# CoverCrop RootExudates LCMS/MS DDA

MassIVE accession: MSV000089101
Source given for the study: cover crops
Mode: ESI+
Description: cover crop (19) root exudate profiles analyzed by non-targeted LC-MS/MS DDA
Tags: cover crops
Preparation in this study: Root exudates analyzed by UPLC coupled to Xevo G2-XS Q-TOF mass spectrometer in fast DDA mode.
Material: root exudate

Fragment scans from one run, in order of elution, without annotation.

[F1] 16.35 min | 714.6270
714.636 100
453.076 4
376.324 4
538.923 4
260.060 4
701.263 4
674.564 3
513.697 3
219.164 3
580.279 3
377.324 3
521.375 3

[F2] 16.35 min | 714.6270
475.268 100
585.361 100
436.275 83
632.974 83
697.974 70
499.090 67
679.467 67
678.463 63
563.047 60
611.617 60

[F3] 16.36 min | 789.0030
689.613 100
767.540 63
282.076 54
231.107 52
499.843 46
189.046 43
266.110 43
360.277 43
297.001 41
407.217 41
535.088 41
611.735 41
704.550 41
708.994 41
345.025 39
584.374 39
584.394 39
590.831 39

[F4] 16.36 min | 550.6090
267.195 100
363.227 96
399.896 96
468.365 83
495.263 83
355.247 79
468.947 79

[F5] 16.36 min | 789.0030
580.065 100
706.476 91
644.968 55
393.692 24
704.606 22
344.929 20
258.168 19
771.595 19
414.867 18

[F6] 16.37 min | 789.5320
789.531 100
408.076 8
636.481 7
772.937 7
272.921 6
393.211 6
733.094 6
572.812 5
173.113 5
527.855 5
754.480 5
448.909 5
301.081 4
466.282 4
533.832 4

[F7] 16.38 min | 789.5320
155.133 100
604.480 80
177.111 76
654.972 63
675.243 61
607.393 59
642.410 56
155.106 49
605.431 49
733.920 49
373.123 44
656.902 44

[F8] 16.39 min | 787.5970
787.596 100
505.342 72
736.004 57
583.387 52
705.918 48
466.651 47
616.717 47
728.508 43
369.902 39
704.614 36
640.428 34
467.214 31
123.076 29
269.139 27
554.341 27
612.908 27
133.081 26
448.304 26
174.028 25
349.161 25

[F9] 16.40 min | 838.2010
838.208 100
153.107 14
795.933 12
508.111 11
660.467 10
672.961 9
698.184 9
261.032 7
672.347 7
570.443 7
592.661 7
376.246 6
373.911 6
434.095 6
442.404 6
770.575 6
815.586 6

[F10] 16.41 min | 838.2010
838.204 100
117.090 20
359.073 12
468.072 10
133.104 9
651.465 9
355.089 9
792.452 9
357.074 7
778.247 6
613.472 6
358.342 5
823.159 5
71.044 5
225.075 5
373.109 5
644.079 5
674.501 5

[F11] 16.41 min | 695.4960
267.208 100
231.092 96
532.844 82
450.922 70
545.694 70
303.187 67
311.303 67
425.264 67
660.437 67

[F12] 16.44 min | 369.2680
125.021 100
269.146 94
107.962 70
328.002 67
136.079 61
159.074 61
169.045 61
199.987 61
324.343 61
326.957 61
328.962 61
291.200 58
124.049 55

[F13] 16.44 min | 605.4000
339.346 100
349.189 97
438.239 63

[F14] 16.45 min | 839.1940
839.188 100
729.239 7
753.519 6
710.155 5
594.200 5
793.615 5
283.050 4
798.895 4
454.318 4
692.996 4
635.217 4
386.328 3
537.477 3
709.099 3

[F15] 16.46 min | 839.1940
839.191 100
308.966 17
419.323 14
834.571 13
449.070 11
640.390 9
243.945 6
781.492 6
372.117 6
822.090 6
281.197 5
653.142 5
414.014 5
430.918 5
804.620 5

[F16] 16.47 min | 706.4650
706.473 100
663.446 14
563.367 8
665.508 8
551.331 7
209.208 6
174.941 6
437.251 6
649.474 6
437.119 5
684.425 5
270.119 5
244.948 5
434.845 5
594.948 5
419.226 5
623.097 5
688.432 5
698.082 5

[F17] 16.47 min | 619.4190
158.965 100
348.271 100
97.108 71
578.984 71
212.978 66
90.975 51
186.145 51
363.172 51
373.252 49
488.814 49
507.064 49
162.991 46
538.946 46
207.099 44
391.032 44

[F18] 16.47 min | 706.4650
706.474 100
347.970 4
628.151 4
373.998 3
581.298 3
352.885 3
654.409 3
671.570 3
441.293 3
289.087 3
360.010 3
624.978 3

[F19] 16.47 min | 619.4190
550.413 100
280.099 88
353.086 86
240.139 81
301.126 74
189.017 71
132.094 64
97.095 62
484.875 62
129.129 57
416.969 52
552.730 50
401.321 48
402.311 48
403.328 45
416.939 45
199.144 43
263.233 43
401.302 43
449.331 43
451.297 43

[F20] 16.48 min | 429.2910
158.967 100
90.975 58
226.950 47
158.956 38
90.981 27
181.106 17
80.947 15
249.085 15

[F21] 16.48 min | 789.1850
789.193 100
568.969 12
448.912 10
447.910 10
584.900 8
713.449 8
502.000 7
243.939 7
769.285 7
256.962 6
351.220 6
432.970 6
433.806 6
747.091 6
716.550 5

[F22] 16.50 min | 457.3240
277.165 100
376.323 95
183.968 86
188.054 86

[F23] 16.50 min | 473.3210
305.354 100
290.141 97
90.976 76
269.038 70
219.060 67
290.947 61
74.095 58
149.132 55

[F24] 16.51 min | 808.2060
808.206 100
781.532 15
517.913 10
794.927 8
791.535 7
612.825 6
226.950 5
520.964 5
200.955 4
742.099 4
422.973 4
97.064 3
536.794 3
784.768 3
791.024 3

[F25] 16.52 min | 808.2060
808.215 100
793.481 9
719.907 6
714.436 5
573.380 5
577.516 5
339.074 4
565.503 4
527.299 4
693.274 3
555.043 3
605.045 3
611.398 3
755.007 3
447.893 3
683.540 3
719.595 3
430.902 3
791.026 3
430.927 3
546.877 3
767.192 3

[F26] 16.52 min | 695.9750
573.081 100
675.082 93
411.909 80
586.969 80
674.494 77
380.046 70
243.941 67
425.348 63
493.114 60

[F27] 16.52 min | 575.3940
535.469 100
226.954 43
243.944 31
216.924 21
527.406 21
253.126 20
560.487 20
107.968 19
257.034 18
140.009 17
236.889 17
243.936 17

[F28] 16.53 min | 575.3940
535.462 100
228.962 36
287.125 28
216.918 23
371.167 21
209.207 19
243.952 19
355.041 19
466.957 19
158.967 18
218.916 18
394.858 18
228.946 16
234.897 16

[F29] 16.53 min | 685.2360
226.953 100
685.237 95
362.925 56
668.588 48
311.940 46
294.952 45
396.949 40
430.928 38
345.877 33
682.014 31
369.088 28
353.224 27
429.367 27
435.976 24
496.921 24
367.064 23
368.905 23
343.130 22
414.840 22
414.944 22
466.954 22
467.388 22
218.917 21
226.938 21
328.918 21
352.905 21
638.292 21

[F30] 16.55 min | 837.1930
430.912 100
362.925 58
566.890 48
498.899 48
634.885 25
430.939 17
372.916 15
226.954 14
837.184 14
297.117 10
582.851 10
431.051 8
667.075 8
486.857 8
734.793 8
466.886 7
486.883 7
294.944 6
414.883 6
565.886 6
440.875 6
307.909 5
753.694 5
507.122 5
648.878 5
746.092 5
556.782 5
764.855 5
418.896 5
352.902 5
355.083 5
702.746 5
494.887 4
510.864 4
590.843 4
634.860 4

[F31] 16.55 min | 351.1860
270.060 100
269.064 22
229.034 12
212.007 10
213.001 7
268.061 6

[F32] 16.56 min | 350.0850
268.061 100
268.073 30
211.012 15
227.036 13
269.055 12
185.893 9
187.116 9
221.860 9
210.005 9
222.842 8
267.336 8
210.013 8
248.073 8
167.953 7
194.868 7
220.888 7
224.975 7
247.867 7
211.002 7
258.860 6
183.900 5
209.992 5
268.873 5
228.044 5
247.877 5
314.804 5
227.095 5
250.887 5
186.007 4
292.153 4
84.970 4
220.967 4

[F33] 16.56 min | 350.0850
268.064 100
194.852 87
222.848 66
249.823 65
223.902 61
219.881 48
205.861 35
220.904 35
223.846 31
206.910 29
156.048 28
103.957 27
140.913 27
140.994 27
224.853 27
246.874 27
247.832 27
140.971 25
220.879 25
228.856 25
249.837 25
269.306 25
186.856 24
253.858 24
258.168 24
236.017 23
265.850 23
267.849 23
268.895 23
310.871 23
337.800 23
340.762 23
144.865 22
144.952 22
226.850 22
269.063 22

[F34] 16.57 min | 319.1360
194.870 100
224.882 82
98.967 76
216.900 67
98.963 64
175.924 61
231.865 60
136.905 53
223.885 50
137.969 47
135.074 45
259.260 44
118.916 41
188.903 37
194.937 36
201.892 36
97.951 35
192.887 34
262.104 32
302.819 31
203.874 30
192.845 29
217.904 28
183.212 26
233.942 26
236.865 26
232.865 25
234.875 25
147.066 24
85.105 23
276.129 23
100.959 22
177.918 22
186.873 22
214.120 22
124.091 22

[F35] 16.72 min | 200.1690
72.938 100
116.931 42
96.961 42
117.935 36
113.966 30
116.923 16
122.946 16
117.942 16
89.937 16
71.934 14
122.939 13
140.952 12
140.960 11
140.970 10
55.937 10
113.971 9
113.956 8
117.963 8
97.967 7
89.943 7
97.962 6
55.932 5
93.968 4
73.935 4
118.943 4
135.942 4

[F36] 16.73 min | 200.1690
72.939 100
117.934 62
96.960 40
89.937 37
89.944 36
113.968 33
117.941 33
117.929 24
140.960 24
122.947 19
71.933 16
122.938 13
140.968 12
55.936 11
90.949 10
97.969 10
113.960 10
140.951 10
116.933 9
89.950 9
55.943 7
76.931 7
97.943 6
117.981 6
135.943 6
73.939 6
106.992 5
160.052 5
71.924 5
116.922 5

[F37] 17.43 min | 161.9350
84.963 100
84.956 46
117.079 19
80.052 9
119.090 8
128.059 8
104.058 5
106.063 5

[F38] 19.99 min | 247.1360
124.086 100
148.086 13
107.051 6
83.069 5
107.064 4

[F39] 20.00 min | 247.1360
124.093 100
124.084 52
144.915 13
150.971 11
83.058 11
165.116 11
148.085 9
83.069 8
201.167 8
152.897 7
93.979 7
107.068 7
184.022 7
124.046 6
192.163 5
83.052 5
156.093 5
153.884 5
84.957 4
147.907 4
